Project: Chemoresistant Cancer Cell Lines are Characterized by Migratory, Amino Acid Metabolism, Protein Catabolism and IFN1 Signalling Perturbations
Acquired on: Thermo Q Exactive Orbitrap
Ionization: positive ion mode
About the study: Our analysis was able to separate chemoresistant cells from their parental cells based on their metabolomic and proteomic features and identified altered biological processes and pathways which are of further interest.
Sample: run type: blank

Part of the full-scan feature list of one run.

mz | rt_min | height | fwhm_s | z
331.7553 | 18.15 | 5.1e5 | 30 | -
113.0708 | 18.15 | 3.3e5 | 23 | -
606.7531 | 18.15 | 3.2e5 | 5 | -
697.5396 | 18.16 | 7.2e5 | 69 | -
151.8615 | 18.16 | 5.1e5 | 59 | -
156.0768 | 18.18 | 7.2e5 | 125 | -
211.9130 | 18.18 | 6.1e5 | 48 | -
388.2527 | 18.18 | 2.8e5 | 12 | -
144.9530 | 18.19 | 3.1e5 | 10 | -
146.9962 | 18.21 | 1.1e6 | 32 | -
144.9352 | 18.21 | 1.0e6 | 31 | -
146.9609 | 18.21 | 9.7e5 | 10 | -
472.3769 | 18.21 | 5.7e5 | 64 | -
413.2885 | 18.22 | 5.3e5 | 7 | -
145.0107 | 18.22 | 3.0e5 | 9 | -
504.7095 | 18.24 | 3.8e5 | 13 | -
132.1020 | 18.25 | 1.3e6 | 324 | -
100.1120 | 18.25 | 4.8e5 | 25 | -
114.0916 | 18.25 | 2.9e5 | 9 | -
419.0559 | 18.27 | 2.8e5 | 7 | -
194.8940 | 18.27 | 2.1e5 | 7 | -
94.9266 | 18.30 | 3.1e5 | 7 | -
89.1073 | 18.30 | 2.6e5 | 16 | -
212.8971 | 18.31 | 1.1e6 | 60 | -
400.2436 | 18.31 | 4.4e5 | 17 | -
235.8883 | 18.31 | 3.8e5 | 12 | -
151.0968 | 18.31 | 3.1e5 | 12 | -
260.8575 | 18.33 | 9.2e5 | 49 | -
147.0287 | 18.33 | 4.7e5 | 38 | -
97.9913 | 18.33 | 3.5e5 | 9 | -
250.1185 | 18.34 | 4.0e5 | 36 | -
414.7809 | 18.34 | 3.7e5 | 21 | -
331.7557 | 18.36 | 4.3e5 | 9 | -
158.1540 | 18.36 | 3.9e5 | 13 | -
217.1072 | 18.36 | 3.3e5 | 9 | -
177.1277 | 18.36 | 2.4e5 | 5 | -
146.9593 | 18.37 | 1.2e6 | 5 | -
360.8137 | 18.37 | 1.1e6 | 41 | -
524.7700 | 18.37 | 3.9e5 | 5 | -
131.1179 | 18.37 | 3.3e5 | 27 | -
